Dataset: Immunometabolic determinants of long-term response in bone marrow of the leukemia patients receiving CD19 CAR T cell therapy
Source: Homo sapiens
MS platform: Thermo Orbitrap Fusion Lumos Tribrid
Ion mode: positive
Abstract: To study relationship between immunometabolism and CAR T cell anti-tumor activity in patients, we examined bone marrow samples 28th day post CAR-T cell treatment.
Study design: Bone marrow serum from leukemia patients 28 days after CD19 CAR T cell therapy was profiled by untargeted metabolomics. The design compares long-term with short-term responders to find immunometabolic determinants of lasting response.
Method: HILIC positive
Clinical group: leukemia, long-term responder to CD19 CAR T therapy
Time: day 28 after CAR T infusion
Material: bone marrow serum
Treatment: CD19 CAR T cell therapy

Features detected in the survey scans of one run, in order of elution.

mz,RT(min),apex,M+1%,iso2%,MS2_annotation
173.1285,6.20,2.6e6,9,-,
265.1183,6.21,2.2e7,14,1,C13H17N2O4+
509.3345,6.21,1.1e7,27,5,C24H50N2O7P+
287.1003,6.21,4.8e6,13,-,C13H16N2O4 [M+Na]+
323.1714,6.21,3.3e6,15,-,
130.0499,6.21,2.3e6,-,-,
264.1595,6.22,1.4e7,16,-,C15H22NO3+
118.1226,6.27,5.6e6,6,-,C6H16NO+
232.1545,6.28,3.2e7,11,1,C11H22NO4+
402.2334,6.32,3.1e6,17,3,
537.3200,6.33,5.3e6,26,4,C25H49N2O8S+
267.0588,6.33,5.3e6,10,-,
245.0769,6.33,2.9e6,8,-,C9H13N2O6+
295.1517,6.33,2.8e6,15,-,
358.2071,6.34,3.1e6,14,3,
103.0866,6.34,2.5e6,4,-,C4H11N2O+
106.0862,6.35,2.4e6,-,-,Diethanolamine; C4H11NO2 [M+H]+
265.1771,6.39,2.7e6,-,-,
137.0710,6.46,2.6e7,8,-,1-Methylnicotinamide; C7H9N2O [M]+
158.1176,6.46,8.7e6,8,-,
145.1335,6.48,5.5e6,8,-,
296.1494,6.48,2.5e6,-,-,
171.1127,6.51,1.3e7,8,-,
167.0895,6.52,1.1e8,8,-,
166.0863,6.52,1.0e8,-,-,Phenylalanine; C9H11NO2 [M+H]+
227.0792,6.52,5.3e6,12,-,
188.0706,6.53,5.6e7,11,1,
120.0808,6.53,5.1e7,-,-,
205.0971,6.53,4.7e7,12,1,Tryptophan; C11H12N2O2 [M+H]+
104.0575,6.53,6.9e6,6,2,
118.0651,6.53,6.6e6,-,-,
103.0542,6.53,6.4e6,-,-,
146.0600,6.53,3.5e6,11,-,C9H8NO+
159.0916,6.53,3.0e6,13,-,C10H11N2+
144.0808,6.53,2.6e6,-,-,C10H10N+
119.0685,6.53,2.2e6,-,-,
121.0840,6.54,4.6e7,8,-,
86.0964,6.57,1.1e7,-,-,C5H12N+
202.1186,6.57,2.4e6,10,-,C8H16N3O3+
167.1629,6.59,9.8e6,8,-,
159.1127,6.59,2.1e6,9,-,C7H15N2O2+
118.0862,6.59,2.9e7,-,-,
495.1261,6.59,2.0e6,26,10,
474.1967,6.60,1.0e7,23,5,
588.2650,6.60,8.2e6,32,6,
209.0920,6.60,6.0e6,9,-,Kynurenine; C10H12N2O3 [M+H]+
263.1278,6.60,2.2e6,22,-,
192.0655,6.60,2.1e6,11,-,C10H10NO3+
144.1019,6.61,5.9e8,0,-,
132.1019,6.61,7.2e7,7,-,
145.1049,6.61,4.5e7,2,-,
287.1966,6.61,2.3e7,13,2,
86.0964,6.61,2.1e7,5,-,C5H12N+
479.1521,6.61,9.1e6,24,4,
202.1550,6.61,6.1e6,10,-,C9H20N3O2+
84.0807,6.61,3.3e6,6,-,
261.1809,6.62,7.5e6,10,-,C12H25N2O4+
218.1387,6.65,3.2e7,11,-,
130.0862,6.65,1.7e7,7,-,
118.0862,6.68,4.1e8,0,-,
119.0892,6.68,2.2e7,2,1,
235.1653,6.68,7.5e6,9,-,C10H23N2O4+
140.0682,6.69,1.4e7,5,-,
257.1472,6.69,4.9e6,12,-,
176.1393,6.69,3.6e6,7,-,
118.0863,6.71,2.7e8,-,-,
130.0863,6.72,2.6e6,-,-,C6H12NO2+
131.1179,6.72,2.4e6,6,-,N-acetylputrescine; C6H14N2O [M+H]+
286.1075,6.74,2.6e6,19,-,C16H16NO4+
86.0964,6.75,2.2e7,-,-,C5H12N+
203.0526,6.77,2.0e6,7,-,
132.1019,6.78,6.2e7,0,-,C6H14NO2+
86.0964,6.78,2.9e7,6,-,C5H12N+
133.1051,6.78,4.1e6,2,-,
220.1081,6.79,4.7e6,11,3,C11H14N3O2+
479.1522,6.81,4.8e6,20,4,
106.0862,6.81,4.6e6,4,-,Diethanolamine; C4H11NO2 [M+H]+
474.1968,6.82,6.6e6,23,5,
86.9086,6.83,5.6e6,-,-,
495.1262,6.83,3.0e6,21,-,
84.9112,6.84,1.3e7,-,-,
156.0421,6.85,8.6e6,6,8,
182.0579,6.85,5.1e6,7,7,
208.0136,6.85,3.0e6,-,-,
112.8957,6.87,3.0e6,-,-,
166.9507,6.87,2.6e6,-,-,
234.9174,6.88,2.3e8,4,22,
332.8944,6.88,2.2e8,7,29,
136.9402,6.88,2.1e8,2,15,
430.8712,6.88,3.7e7,8,33,
528.8481,6.88,2.6e7,10,40,
626.8251,6.88,9.9e6,13,48,
336.8903,6.88,6.9e6,7,6,
238.9133,6.88,3.6e6,4,-,
724.8018,6.88,2.4e6,17,53,
532.8446,6.88,2.1e6,7,13,
414.8973,6.91,2.6e6,-,-,
316.9204,6.92,6.2e6,-,-,
218.9433,6.92,5.1e6,3,14,
176.8754,6.92,4.0e6,-,-,
267.1106,6.93,5.8e6,11,7,
176.0109,6.93,3.8e6,6,7,
229.1548,6.95,6.9e6,11,-,C11H21N2O3+
138.0549,6.95,3.4e6,8,-,C7H8NO2+
118.0862,6.96,4.0e6,6,-,
106.0862,6.96,3.7e6,5,-,Diethanolamine; C4H11NO2 [M+H]+
144.1017,6.96,2.5e6,7,-,
225.9703,6.97,2.2e6,6,16,
150.0584,6.99,9.6e6,5,4,Methionine; C5H11NO2S [M+H]+
133.0318,6.99,2.4e6,6,5,C5H9O2S+
157.0971,7.01,1.1e7,-,-,C7H13N2O2+
282.1198,7.02,1.1e7,11,1,
157.0972,7.04,1.6e7,7,-,C7H13N2O2+
235.1805,7.06,3.9e6,-,-,C14H23N2O+
264.1591,7.08,8.6e6,16,2,C15H22NO3+
85.0280,7.11,7.7e6,4,-,C4H5O2+
242.0782,7.11,3.6e6,9,8,
204.1224,7.12,5.4e8,10,1,C9H18NO4+
226.1043,7.12,8.4e6,9,-,
85.0281,7.12,7.9e6,4,-,C4H5O2+
104.0703,7.16,5.2e6,-,-,
268.1541,7.18,2.5e7,15,1,
104.0705,7.18,7.3e6,5,-,C4H10NO2+
160.0964,7.19,1.0e7,7,-,C7H14NO3+
80.1309,7.19,3.6e6,-,-,
188.1280,7.19,2.1e6,13,-,C9H18NO3+
76.0756,7.20,6.0e6,-,-,
72.0807,7.20,4.8e6,-,-,
112.0868,7.20,2.9e6,5,-,Histamine; C5H9N3 [M+H]+
80.1310,7.21,2.7e7,4,-,
219.0264,7.21,4.3e6,7,-,
148.0968,7.21,3.4e6,9,-,C6H14NO3+
76.0757,7.24,6.9e7,4,-,
151.1441,7.24,3.2e7,6,-,C6H19N2O2+
118.0862,7.24,1.6e7,5,-,
72.0807,7.24,7.9e6,5,-,
383.1156,7.24,6.0e6,12,-,
126.1364,7.25,1.0e8,6,1,
203.0525,7.25,6.7e7,7,1,
80.1309,7.25,6.2e7,5,-,
180.0492,7.25,8.6e6,4,-,
104.0706,7.25,2.0e6,-,-,C4H10NO2+
98.0576,7.27,1.4e7,4,-,
399.2144,7.27,7.4e6,-,-,
317.2116,7.27,5.7e6,-,-,
170.1004,7.28,1.1e8,5,-,
334.1065,7.28,8.7e7,9,1,
252.1035,7.28,2.1e7,7,-,
416.1096,7.28,1.9e7,13,-,
162.0501,7.28,1.6e7,-,-,
498.1124,7.28,1.4e7,17,-,
326.0563,7.28,1.2e7,-,-,
158.0672,7.28,5.0e6,-,-,C4H8N5O2+
389.1488,7.28,3.1e6,-,-,
408.0594,7.28,2.8e6,14,-,
226.0452,7.28,2.5e6,-,-,
244.0534,7.28,2.4e6,-,-,
160.0345,7.29,3.6e7,6,-,
116.0706,7.29,1.9e7,5,-,
406.0437,7.29,8.6e6,13,-,
580.1152,7.29,7.3e6,-,-,
202.0311,7.29,5.8e6,-,-,
284.0343,7.29,3.5e6,-,-,
662.1184,7.29,2.6e6,-,-,
324.0407,7.30,2.7e7,9,-,
242.0377,7.30,8.7e6,11,-,
488.0467,7.30,7.4e6,12,-,
570.0494,7.30,4.0e6,-,-,
299.0092,7.31,3.3e6,-,-,
244.9540,7.31,2.2e6,-,-,
135.0028,7.32,3.5e6,-,-,
598.0141,7.33,1.0e7,-,-,
178.2902,7.33,4.2e6,-,-,
104.9951,7.33,2.5e6,-,-,
269.0254,7.33,2.5e6,-,-,
228.0105,7.35,6.2e6,-,-,
392.0165,7.35,4.4e6,-,-,
310.0138,7.35,3.3e6,-,-,
268.9986,7.36,1.3e9,7,1,
186.9954,7.36,5.6e8,4,1,
351.0015,7.36,4.0e8,9,2,
433.0045,7.36,3.5e8,11,3,
104.9923,7.36,3.0e8,2,-,
254.9828,7.36,2.9e6,-,-,
515.0073,7.37,1.8e8,12,3,
597.0107,7.37,6.0e7,-,-,
679.0131,7.37,2.4e7,19,6,
761.0158,7.37,1.4e7,20,8,
169.9858,7.37,6.5e6,-,-,
251.9889,7.37,3.8e6,-,-,
599.0155,7.37,2.4e6,-,-,
497.9981,7.37,2.0e6,-,-,
333.9920,7.38,6.9e6,-,-,
415.9955,7.38,3.3e6,-,-,
225.0347,7.40,7.8e6,7,-,
184.0946,7.41,3.5e6,-,-,
285.0557,7.41,2.2e6,-,-,
174.0138,7.46,7.4e6,6,-,
338.0200,7.46,6.7e6,11,-,
256.0170,7.46,4.8e6,-,-,
420.0231,7.46,3.7e6,14,-,
502.0260,7.46,2.2e6,14,-,
271.0076,7.48,2.6e7,6,2,
353.0106,7.48,1.4e7,11,-,
435.0133,7.48,8.0e6,10,-,
437.0230,7.48,2.7e6,11,-,
167.0229,7.49,4.6e7,5,1,
189.0047,7.49,3.8e7,4,1,
333.0385,7.49,1.5e7,9,-,
355.0202,7.49,1.2e7,8,-,
311.0567,7.49,1.0e7,-,-,
499.0538,7.49,2.4e6,-,-,
249.0260,7.49,2.1e6,-,-,
433.0045,7.52,4.3e7,11,-,
515.0072,7.52,1.9e7,14,-,
597.0106,7.52,5.4e6,15,-,
679.0129,7.52,2.1e6,19,-,
312.0408,7.56,5.6e6,8,8,
148.0345,7.56,5.5e6,6,-,
167.0229,7.59,2.0e7,4,-,
189.0047,7.59,1.6e7,4,-,
271.0077,7.59,9.0e6,6,-,
333.0386,7.59,7.5e6,8,-,
355.0203,7.59,6.2e6,-,-,
353.0107,7.59,4.9e6,15,-,
311.0568,7.59,4.7e6,-,-,
126.1364,7.59,2.3e6,-,-,
162.9978,7.60,2.4e6,3,-,
184.9799,7.60,2.3e6,-,-,
126.1365,7.64,2.3e6,-,-,
201.9839,7.67,2.8e6,-,-,C3H8NO5S2+
203.1390,7.77,3.8e6,9,-,C9H19N2O3+
266.0975,7.92,2.1e6,-,-,
184.0944,7.93,4.6e7,8,1,
134.0188,7.94,6.7e6,3,-,
162.1125,7.95,1.0e9,8,-,C7H16NO3+
323.2177,7.95,1.0e7,16,-,C14H31N2O6+
102.0913,7.95,3.9e6,5,-,C5H12NO+
163.1092,7.95,3.3e6,-,-,
103.0390,7.95,3.0e6,-,-,C4H7O3+
132.0656,7.96,3.6e6,7,-,
90.0549,7.97,2.1e7,3,-,
132.0767,8.01,1.2e8,4,-,
154.0587,8.01,1.6e7,5,-,
136.0480,8.01,8.3e6,4,-,
176.0406,8.01,5.5e6,5,-,
188.1030,8.01,3.1e6,8,-,C7H14N3O3+
329.0922,8.01,2.3e6,8,-,
186.9954,8.05,3.0e6,5,2,
104.9923,8.06,4.2e6,3,-,
219.0717,8.14,3.0e6,7,-,
175.1078,8.15,7.2e6,8,1,
197.0897,8.16,7.6e6,8,-,
118.0611,8.16,7.6e6,3,3,C3H8N3O2+
229.1548,8.16,6.1e6,10,-,C11H21N2O3+
120.0655,8.17,1.4e7,4,1,C4H10NO3+
164.0293,8.17,6.1e6,4,-,
102.0549,8.17,2.9e6,5,-,
74.0600,8.17,2.7e6,3,-,
305.0698,8.17,2.3e6,8,-,
129.0658,8.19,4.9e7,6,-,C5H9N2O2+
83.0603,8.19,6.0e6,4,-,C4H7N2+
173.0297,8.20,3.6e6,7,-,
160.1333,8.23,6.3e7,8,-,C8H18NO2+
217.1296,8.28,2.0e6,11,-,
148.0426,8.29,5.3e6,5,5,C5H10NO2S+
146.1176,8.32,4.0e7,8,-,C7H16NO2+
190.9927,8.32,3.3e6,6,-,
197.1033,8.45,1.2e7,9,-,C8H13N4O2+
448.1432,8.45,2.8e6,14,-,
280.0921,8.46,5.8e7,9,1,
221.0187,8.46,2.4e6,-,-,
101.0709,8.46,2.3e6,8,-,C4H9N2O+
258.1102,8.47,2.2e8,9,1,C8H21NO6P+
104.1070,8.47,4.1e6,6,-,
147.0765,8.48,3.0e8,5,1,Glutamine; C5H10N2O3 [M+H]+
130.0499,8.48,2.1e8,6,1,C5H8NO3+
84.0444,8.48,5.1e7,5,-,C4H6NO+
148.0733,8.48,2.2e6,-,-,
360.2016,8.50,2.0e6,20,-,
169.0583,8.51,2.9e7,6,1,
151.0477,8.51,2.9e6,5,-,
152.0318,8.51,2.2e6,-,-,
191.0403,8.52,8.2e6,7,-,
359.0914,8.52,3.3e6,9,-,
212.1006,8.53,2.6e6,7,-,
106.0499,8.54,4.2e6,-,-,SERINE; C3H7NO3 [M+H]+
290.1601,8.58,5.0e6,13,1,CAR 6:1;O2; C13H23NO6 [M+H]+
155.0427,8.62,6.5e6,4,-,
177.0247,8.62,3.8e6,5,-,
133.0608,8.63,2.3e7,4,1,
365.1052,8.63,6.7e6,13,3,
229.1184,8.63,4.5e6,10,-,
176.1031,8.68,5.4e7,7,1,Citrulline; C6H13N3O3 [M+H]+
198.0850,8.68,5.1e7,6,1,
159.0765,8.68,3.1e7,6,1,
113.0710,8.68,3.2e6,4,-,
373.1807,8.68,2.9e6,13,-,C12H26N6NaO6+
220.0670,8.68,4.7e6,6,-,
276.1442,8.76,2.5e6,12,-,
189.0870,8.81,3.1e6,8,2,C7H13N2O4+
133.0608,8.89,4.1e6,4,-,C4H9N2O3+
262.1287,8.90,6.7e6,11,-,CAR 4:1;O2; C11H19NO6 [M+H]+
156.0767,8.94,8.2e7,7,-,histidine; C6H9N3O2 [M+H]+
110.0712,8.94,1.8e7,6,-,C5H8N3+
170.0924,8.94,9.6e6,8,-,C7H12N3O2+
192.0243,8.94,3.8e6,6,-,
148.0604,8.95,9.7e7,6,1,glutamic acid; C5H9NO4 [M+H]+
130.0498,8.95,2.2e7,5,-,
84.0444,8.95,1.4e7,4,-,C4H6NO+
102.0549,8.95,4.3e6,4,-,
170.0423,8.95,3.3e6,-,-,
203.1502,8.98,3.0e7,9,-,C8H19N4O2+
418.1931,8.98,2.6e6,-,-,C16H28N5O8+
178.0587,8.99,3.0e6,-,-,
272.0176,9.02,8.0e6,8,37,
111.0552,9.04,4.9e6,6,-,C5H7N2O+
355.0115,9.05,1.2e7,11,56,
359.0072,9.05,4.5e6,11,4,
188.1757,9.06,3.0e6,12,-,C9H22N3O+
188.1394,9.08,3.3e7,8,-,C8H18N3O2+
346.0094,9.10,1.9e7,11,2,
302.0198,9.10,2.4e6,10,-,
175.1441,9.12,3.9e6,9,-,N6;N6-Dimethyllysine; C8H18N2O2 [M+H]+
174.1238,9.13,1.1e7,8,-,NIO; C7H15N3O2 [M+H]+
187.0715,9.14,6.4e6,7,-,C7H11N2O4+
205.0819,9.14,3.8e6,7,-,Glutamylglycine; C7H12N2O5 [M+H]+
161.1284,9.16,1.4e7,8,-,N-Methyllysine; C7H16N2O2 [M+H]+
189.1597,9.16,2.9e6,9,-,Nepsilon;nepsilon;nepsilon-trimethyllysine; C9H20N2O2 [M+H]+
276.1191,9.18,1.9e7,10,2,C10H18N3O6+
298.1012,9.18,2.9e6,9,-,
189.1347,9.19,5.4e6,7,-,Homoarginine; C7H16N4O2 [M+H]+
110.0713,9.19,4.7e6,-,-,C5H8N3+
282.0578,9.24,4.6e6,8,9,C8H16N3O4S2+
197.1009,9.25,3.4e6,8,-,
175.1190,9.26,2.1e8,7,-,Arginine; C6H14N4O2 [M+H]+
176.1158,9.26,2.9e6,7,-,
130.0974,9.27,9.6e6,6,-,C5H12N3O+
127.0978,9.27,2.3e6,7,-,C5H11N4+
147.1128,9.29,7.6e7,7,-,
130.0863,9.29,3.4e7,7,-,C6H12NO2+
84.0808,9.30,1.7e7,-,-,C5H10N+
102.0913,9.31,3.3e6,6,-,C5H12NO+
133.0971,9.34,2.9e7,6,-,
116.0706,9.34,2.7e7,5,-,C5H10NO2+
84.0808,9.34,9.7e6,-,-,C5H10N+
115.0866,9.34,7.7e6,6,-,C5H11N2O+
304.1618,9.37,3.1e6,10,-,C11H22N5O5+
276.1555,9.39,3.1e6,12,1,C11H22N3O5+
298.0528,9.42,1.1e7,8,8,
320.0347,9.42,3.3e6,9,9,
241.0313,9.43,5.8e7,6,9,Cystine; C6H12N2O4S2 [M+H]+
156.0768,9.43,2.7e7,7,-,histidine; C6H9N3O2 [M+H]+
263.0132,9.43,6.5e6,5,9,
110.0713,9.43,5.3e6,5,-,C5H8N3+
370.0737,9.48,5.9e6,12,8,
140.0019,9.65,2.2e6,-,-,
165.0510,9.80,5.2e7,10,15,
124.0243,9.80,1.5e7,4,12,
142.0350,9.80,1.3e7,3,13,
266.0361,9.80,1.1e7,26,26,
184.0456,9.80,9.9e6,-,-,
284.0467,9.80,7.3e6,27,28,
307.0628,9.80,5.9e6,31,27,
267.0477,9.80,3.3e6,-,-,
183.0616,9.80,2.8e6,8,15,
368.0326,9.80,2.1e6,-,-,
200.0231,10.21,3.9e6,6,2,
140.0019,10.22,1.8e7,4,1,
181.0286,10.22,9.9e6,6,-,
158.0125,10.22,3.5e6,4,-,
297.9914,10.22,2.5e6,7,-,
158.0125,10.43,2.4e6,-,-,
199.0013,10.46,5.4e6,-,-,
200.9967,10.69,2.1e6,-,-,
158.0125,10.74,2.1e6,-,-,
158.0125,10.95,2.9e6,-,-,
180.9786,11.02,2.6e6,-,-,
297.9914,11.05,2.1e6,-,-,
158.0125,11.09,3.0e6,-,-,
158.0125,11.32,2.8e6,-,-,
155.9743,11.46,2.2e6,-,-,
235.1807,11.51,2.9e6,15,-,C14H23N2O+
195.1228,11.52,3.8e6,-,-,
151.0965,11.68,2.3e6,-,-,C6H15O4+
269.0994,14.50,2.8e6,19,-,C17H17OS+
264.1595,14.91,4.3e7,16,-,C15H22NO3+
125.1073,14.91,2.1e6,-,-,C7H13N2+
252.0197,14.95,3.1e6,-,-,
278.1387,14.96,2.1e6,-,-,C15H20NO4+
